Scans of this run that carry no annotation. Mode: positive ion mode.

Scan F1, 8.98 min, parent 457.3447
vs (above 60% of base peak) at m/z 457.3499.
m (5-25%) at m/z 104.9920; 128.9496; 129.9927; 145.8358; 175.0276; 184.8887; 185.8905; 202.9779; 212.0001; 233.0005; 279.0547; 294.0051; 304.1286; 318.9921; 324.6927; 348.8944; 376.3347; 399.2278; 419.1209; 455.1633; 455.4518.

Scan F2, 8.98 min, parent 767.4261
vs (above 60% of base peak) at m/z 685.4309.
s (25-60%) at m/z 686.4389.
m (5-25%) at m/z 102.1287; 104.9916; 130.9990; 228.9810; 268.9967; 297.1194; 309.8879; 339.0332; 348.8884; 360.9758; 366.9697; 389.8827; 455.8806; 538.9216; 542.0977; 552.1115; 619.0470; 625.7541; 685.2438; 687.4623.

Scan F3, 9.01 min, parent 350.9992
vs (above 60% of base peak) at m/z 104.9915.
s (25-60%) at m/z 184.8890; 186.9994.
m (5-25%) at m/z 48.0435; 73.9409; 75.8842; 105.9932; 116.0093; 162.9981; 184.9780; 185.0943; 185.8950; 188.9969; 232.2848; 266.8832; 268.9967; 272.9235; 305.8893; 339.0662.
w (below 5%) at m/z 284.2867.

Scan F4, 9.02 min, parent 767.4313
vs (above 60% of base peak) at m/z 685.4370.
s (25-60%) at m/z 686.4337.
m (5-25%) at m/z 104.9904; 184.8997; 186.9985; 197.1113; 228.9781; 229.9843; 267.8946; 336.9934; 368.9458; 407.7920; 411.0107; 431.1545; 439.1498; 446.0000; 497.0143; 537.9576; 545.1069; 649.7625; 687.4384; 744.8549.

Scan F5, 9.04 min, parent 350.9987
vs (above 60% of base peak) at m/z 104.9923; 186.9968.
s (25-60%) at m/z 184.8895.
m (5-25%) at m/z 61.8890; 63.9730; 77.1052; 83.9947; 94.0476; 154.8466; 172.9818; 173.1021; 175.1330; 185.8941; 189.0025; 213.0061; 225.8864; 263.8707; 269.0024; 274.1471; 277.1415; 308.9332; 349.0841.

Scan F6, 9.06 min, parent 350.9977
vs (above 60% of base peak) at m/z 104.9911; 186.9961.
s (25-60%) at m/z 184.8926; 268.9981.
m (5-25%) at m/z 105.9962; 107.0109; 151.1400; 163.0184; 182.9015; 184.9375; 184.9924; 185.8879; 186.8882; 188.0027; 188.9997; 207.8743; 213.0002; 266.8898; 271.7357; 290.0356.
w (below 5%) at m/z 208.8244; 270.0012.

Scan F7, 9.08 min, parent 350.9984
vs (above 60% of base peak) at m/z 104.9918; 186.9971.
s (25-60%) at m/z 184.8924.
m (5-25%) at m/z 92.8654; 96.0893; 97.0978; 99.0791; 128.9497; 129.9837; 184.9836; 185.8892; 188.0075; 207.8773; 219.1708; 265.1806; 267.1011; 269.0081; 270.0013; 299.2451; 318.8645.
w (below 5%) at m/z 164.0484; 186.1044.

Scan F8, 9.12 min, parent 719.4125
vs (above 60% of base peak) at m/z 228.9848; 266.8929; 308.1348; 309.1368; 390.8979; 392.9973; 551.3455; 663.4687.
s (25-60%) at m/z 158.0925; 211.9881; 252.9486; 280.9580; 286.9761; 327.1446; 375.9838; 433.0268; 441.2372; 441.2816; 448.8393; 475.0027; 564.8699; 674.9502.

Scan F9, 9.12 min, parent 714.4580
vs (above 60% of base peak) at m/z 307.1315; 473.1915.
s (25-60%) at m/z 159.0794; 363.1923; 474.1942.
m (5-25%) at m/z 141.0652; 164.1145; 186.9984; 256.7866; 279.9789; 308.1417; 325.1410; 348.9019; 455.1842; 496.2822; 529.2562; 530.2555; 585.3556; 609.4102; 617.4703; 665.4809; 666.4437.

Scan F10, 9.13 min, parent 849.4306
vs (above 60% of base peak) at m/z 685.4341.
s (25-60%) at m/z 104.9923; 686.4265.
m (5-25%) at m/z 186.9968; 200.9545; 212.0059; 228.9884; 254.9894; 258.1586; 271.0018; 282.0356; 331.8767; 359.0176; 363.1287; 369.0373; 522.8586; 570.9260; 611.6332; 670.5095; 687.4631; 705.0508; 847.4282.

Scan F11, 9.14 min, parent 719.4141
vs (above 60% of base peak) at m/z 719.4221.
s (25-60%) at m/z 186.9974; 228.9835.
m (5-25%) at m/z 165.1427; 184.9057; 244.9482; 266.8994; 268.9977; 283.9758; 301.0432; 305.9554; 310.9775; 351.0147; 448.8978; 475.1958; 511.8363; 553.7900; 580.9665; 617.0497; 685.4207; 716.9009; 717.3749.

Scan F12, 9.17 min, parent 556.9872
vs (above 60% of base peak) at m/z 228.9836.
m (5-25%) at m/z 129.9904; 156.1384; 182.9632; 184.8849; 186.9983; 237.9376; 244.9607; 246.9222; 253.9806; 255.2371; 264.7758; 284.8611; 287.0030; 299.0592; 309.8844; 309.9719; 335.8735; 348.9037; 369.7825; 448.9315; 471.1897.

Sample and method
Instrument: impact
Preparation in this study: Sea surface water extracted on C18 or carbon solid phase; aerosol collected as sea spray; injections of 5-20 uL; reversed-phase LC on Bruker maXis Impact QTOF.
Method: injection 20 uL
Extract: carbon solid-phase filter
Material: sea surface water
Project: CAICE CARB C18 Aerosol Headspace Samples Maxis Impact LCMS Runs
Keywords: CAICE
Accession: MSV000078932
